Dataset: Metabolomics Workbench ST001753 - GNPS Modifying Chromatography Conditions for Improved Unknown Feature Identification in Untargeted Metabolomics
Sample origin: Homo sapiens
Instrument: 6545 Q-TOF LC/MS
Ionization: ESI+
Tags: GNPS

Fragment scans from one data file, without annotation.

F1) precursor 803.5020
(104.1088 37);
(184.0721 231);
(283.9915 69);
(460.1907 80);
(519.2626 501);
(520.2654 61);
(666.4855 41);
(725.5521 179);
(726.5646 117);
(727.5525 37);
(744.4578 38);
(757.4922 129);
(758.4996 47);
(803.5005 1000)

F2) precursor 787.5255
(104.1067 50);
(184.0727 111);
(267.9965 34);
(268.0951 52);
(503.2816 41);
(518.2568 39);
(531.2571 36);
(649.8807 41);
(725.5534 40);
(742.0195 40);
(749.5328 31);
(764.0331 34);
(769.4913 112);
(787.5244 1000)

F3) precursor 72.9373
(41.0391 359);
(43.0185 305);
(44.0502 276);
(45.0339 166);
(55.9341 521);
(55.9626 16);
(72.9372 1000)

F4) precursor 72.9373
(41.0398 82);
(43.0180 154);
(44.0503 202);
(44.9970 41);
(45.0338 402);
(55.9345 1000);
(72.9373 485)

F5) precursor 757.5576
(184.0724 1000);
(185.0764 136);
(757.5546 905)

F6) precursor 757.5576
(184.0723 1000);
(185.0763 156);
(757.5555 908)

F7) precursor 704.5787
(184.0726 1000);
(185.0757 152);
(704.5761 214)

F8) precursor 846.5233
(86.0955 33);
(719.4612 50);
(778.5345 1000);
(779.5399 216);
(846.5217 215)

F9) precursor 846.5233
(719.4659 67);
(778.5335 1000);
(779.5366 169);
(846.5213 233)

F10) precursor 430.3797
(57.0698 14);
(152.0830 13);
(163.1103 18);
(164.0825 174);
(165.0901 404);
(166.0944 45);
(205.1210 81);
(430.3790 1000)

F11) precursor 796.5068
(146.9820 34);
(669.4417 46);
(728.5189 1000);
(729.5216 176);
(796.5079 219)

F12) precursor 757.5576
(86.0965 35);
(184.0726 847);
(185.0758 138);
(757.5554 1000)

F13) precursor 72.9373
(41.0403 69);
(44.0136 52);
(44.0489 131);
(45.0340 624);
(45.0527 99);
(54.0414 31);
(55.9347 989);
(70.0638 106);
(72.9371 1000)

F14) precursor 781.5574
(184.0727 943);
(185.0756 134);
(781.5565 1000)

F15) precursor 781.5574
(184.0729 991);
(185.0758 115);
(781.5573 1000)

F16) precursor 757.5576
(184.0728 1000);
(185.0757 115);
(757.5562 914)

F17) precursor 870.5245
(619.4655 31);
(743.4623 57);
(802.5346 1000);
(803.5391 195);
(870.5228 191)

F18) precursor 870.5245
(619.4670 51);
(743.4600 62);
(802.5353 1000);
(803.5386 211);
(870.5212 204)

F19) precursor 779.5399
(184.0727 1000);
(596.4723 30);
(720.4646 60);
(779.5390 560)

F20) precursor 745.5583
(184.0730 1000);
(185.0759 155);
(745.5555 914)

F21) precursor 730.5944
(184.0729 1000);
(185.0764 150);
(730.5906 250)

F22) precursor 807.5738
(184.0730 797);
(185.0763 125);
(807.5721 1000)

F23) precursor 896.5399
(146.9820 33);
(645.4833 40);
(769.4762 55);
(828.5500 1000);
(829.5544 174);
(896.5389 231)

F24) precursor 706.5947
(184.0727 1000);
(185.0768 162);
(706.5911 290)

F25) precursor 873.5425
(146.9821 34);
(746.4780 43);
(804.5530 41);
(805.5532 1000);
(806.5577 134);
(873.5400 279)

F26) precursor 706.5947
(184.0727 1000);
(185.0756 143);
(706.5935 284)

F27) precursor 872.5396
(745.4721 44);
(804.5501 1000);
(805.5514 162);
(872.5361 240)

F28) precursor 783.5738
(184.0729 852);
(185.0755 109);
(783.5732 1000)

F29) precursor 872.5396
(621.4816 31);
(745.4767 71);
(804.5504 1000);
(805.5526 197);
(872.5364 273)

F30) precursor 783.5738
(184.0729 899);
(185.0760 139);
(783.5722 1000)

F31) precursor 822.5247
(571.4675 35);
(695.4614 59);
(754.5347 1000);
(755.5372 153);
(822.5229 203)

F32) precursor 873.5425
(324.9993 31);
(746.4797 57);
(804.5436 38);
(805.5522 1000);
(806.5528 146);
(873.5432 250)

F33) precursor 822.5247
(146.9802 34);
(571.4677 34);
(695.4567 69);
(754.5338 1000);
(755.5379 218);
(822.5202 233)

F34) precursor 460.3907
(85.1010 38);
(164.0835 59);
(165.0894 79);
(176.0819 57);
(177.0903 37);
(189.0892 65);
(203.1060 90);
(204.1142 108);
(217.1207 170);
(428.3635 1000);
(429.3673 138)

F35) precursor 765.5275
(184.0723 48);
(623.5003 74);
(624.5050 1000);
(625.5085 126);
(765.5292 102)

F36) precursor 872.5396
(621.4851 41);
(745.4763 71);
(804.5498 1000);
(805.5545 185);
(872.5376 259)

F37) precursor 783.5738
(184.0726 874);
(185.0765 193);
(783.5719 1000)

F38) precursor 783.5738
(184.0726 987);
(185.0756 160);
(783.5709 1000)

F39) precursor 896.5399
(769.4758 65);
(828.5504 1000);
(829.5549 162);
(896.5376 215)

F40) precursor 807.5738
(184.0728 762);
(185.0757 87);
(807.5735 1000)

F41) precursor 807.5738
(184.0730 754);
(185.0759 88);
(807.5732 1000)

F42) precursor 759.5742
(184.0728 969);
(185.0759 127);
(759.5733 1000)

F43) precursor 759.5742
(184.0732 957);
(185.0764 123);
(759.5735 1000)

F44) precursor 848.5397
(597.4865 39);
(721.4763 62);
(780.5508 1000);
(781.5498 170);
(848.5362 241)

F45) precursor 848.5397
(597.4828 44);
(721.4701 44);
(780.5504 1000);
(781.5540 218);
(848.5374 250)

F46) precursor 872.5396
(745.4802 84);
(804.5513 1000);
(805.5509 202);
(872.5386 252)

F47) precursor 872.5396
(745.4755 51);
(804.5494 1000);
(805.5534 159);
(872.5343 196)

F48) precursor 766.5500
(184.0726 372);
(339.2879 52);
(625.5171 1000);
(626.5232 153)

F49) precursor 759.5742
(184.0729 929);
(185.0760 140);
(759.5731 1000)

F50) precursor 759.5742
(184.0728 948);
(185.0761 128);
(759.5728 1000)

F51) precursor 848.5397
(721.4785 57);
(780.5499 1000);
(781.5522 196);
(848.5369 262)

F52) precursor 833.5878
(184.0729 801);
(185.0765 95);
(833.5873 1000)

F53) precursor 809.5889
(184.0727 841);
(185.0757 127);
(809.5883 1000)

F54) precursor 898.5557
(647.4976 36);
(771.4910 65);
(830.5657 1000);
(831.5671 172);
(898.5533 283)

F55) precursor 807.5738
(86.0964 33);
(146.9815 37);
(184.0729 685);
(624.5027 47);
(748.4963 115);
(807.5707 1000)

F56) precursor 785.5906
(184.0727 871);
(185.0759 112);
(785.5897 1000)

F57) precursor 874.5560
(747.4924 58);
(806.5655 1000);
(807.5683 176);
(874.5513 285)

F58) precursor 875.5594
(624.4974 34);
(748.4946 62);
(806.5614 35);
(807.5695 1000);
(808.5696 107);
(875.5554 317)

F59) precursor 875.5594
(748.4941 63);
(806.5618 39);
(807.5695 1000);
(808.5718 113);
(875.5563 293)

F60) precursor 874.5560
(747.4893 53);
(806.5649 1000);
(807.5679 166);
(874.5533 288)

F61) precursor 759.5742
(184.0722 1000);
(185.0755 122);
(759.5705 946)

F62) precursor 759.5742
(184.0726 1000);
(185.0761 111);
(759.5714 783)

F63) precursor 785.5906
(184.0731 824);
(185.0762 106);
(785.5889 1000)

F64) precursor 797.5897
(184.0724 752);
(185.0761 91);
(785.5877 38);
(786.5884 34);
(787.5895 27);
(788.5580 39);
(797.5854 1000)

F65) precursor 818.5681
(86.0959 83);
(146.9820 32);
(623.4997 37);
(635.4989 54);
(747.4935 80);
(748.4924 25);
(759.4892 124);
(771.4918 83);
(806.5648 668);
(807.5641 258);
(808.5698 39);
(818.5649 1000)

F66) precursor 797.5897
(184.0726 882);
(185.0756 160);
(729.4766 30);
(747.4960 47);
(785.5823 61);
(786.5896 34);
(788.5549 137);
(789.5488 44);
(797.5849 1000)

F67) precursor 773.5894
(86.0975 35);
(184.0724 939);
(185.0759 145);
(773.5866 1000)

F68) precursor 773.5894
(184.0724 1000);
(185.0746 81);
(773.5858 961)

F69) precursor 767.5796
(184.0727 1000);
(185.0762 161);
(767.5769 865)

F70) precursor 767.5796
(184.0727 990);
(185.0763 152);
(767.5757 1000)

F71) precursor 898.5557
(771.4919 68);
(830.5664 1000);
(831.5692 156);
(898.5519 261)

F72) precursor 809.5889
(184.0726 742);
(185.0761 94);
(809.5882 1000)

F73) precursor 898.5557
(647.5005 30);
(771.4905 54);
(830.5652 1000);
(831.5689 178);
(898.5535 254)

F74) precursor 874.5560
(623.4979 31);
(747.4905 60);
(806.5654 1000);
(807.5710 165);
(874.5530 264)

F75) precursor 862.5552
(735.4927 53);
(794.5655 1000);
(795.5696 180);
(862.5520 273)

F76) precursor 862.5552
(611.5004 45);
(735.4955 66);
(794.5663 1000);
(795.5698 170);
(862.5523 284)

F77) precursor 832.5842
(87.0992 11);
(139.1112 8);
(146.9384 10);
(146.9810 26);
(519.7855 8);
(527.7542 8);
(548.3128 6);
(627.5439 13);
(649.5147 66);
(773.5045 103);
(774.5054 13);
(783.5566 11);
(784.5598 9);
(832.5814 1000)

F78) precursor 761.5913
(184.0731 950);
(185.0761 118);
(761.5891 1000)

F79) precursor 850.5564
(723.4940 56);
(782.5661 1000);
(783.5681 169);
(850.5521 245)

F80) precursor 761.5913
(184.0731 948);
(185.0762 121);
(761.5886 1000)

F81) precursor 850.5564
(723.4929 50);
(782.5670 1000);
(783.5684 151);
(850.5519 257)

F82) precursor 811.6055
(184.0727 933);
(185.0763 178);
(811.6018 1000)

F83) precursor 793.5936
(184.0725 949);
(185.0771 185);
(782.5652 105);
(793.5922 1000)

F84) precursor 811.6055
(184.0728 769);
(185.0744 113);
(811.6017 1000)

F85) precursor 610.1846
(73.0471 70);
(147.0644 73);
(221.0841 186);
(266.9988 40);
(281.0497 178);
(355.0693 1000);
(356.0685 107);
(371.0984 63);
(400.9812 34);
(415.0363 54);
(489.0537 33);
(577.1245 38);
(610.1817 180)

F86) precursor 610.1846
(73.0467 76);
(74.0961 31);
(147.0657 61);
(221.0832 315);
(222.0808 36);
(266.9993 49);
(281.0504 207);
(355.0688 1000);
(356.0696 99);
(371.1033 41);
(400.9828 59);
(415.0363 77);
(489.0557 30);
(610.1827 158)

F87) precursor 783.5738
(86.0962 31);
(146.9814 53);
(184.0729 68);
(577.5144 6);
(578.5221 12);
(599.5043 11);
(600.5021 43);
(723.4933 17);
(724.4948 122);
(725.4990 15);
(783.5700 1000)

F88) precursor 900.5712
(773.5094 51);
(832.5804 1000);
(833.5835 126);
(900.5681 325)

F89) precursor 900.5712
(649.5148 48);
(773.5048 43);
(832.5808 1000);
(833.5839 152);
(900.5679 326)

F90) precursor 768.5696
(184.0724 296);
(341.3031 88);
(627.5333 1000);
(628.5370 159)

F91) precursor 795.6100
(184.0727 954);
(185.0766 121);
(782.5635 47);
(795.6085 1000)
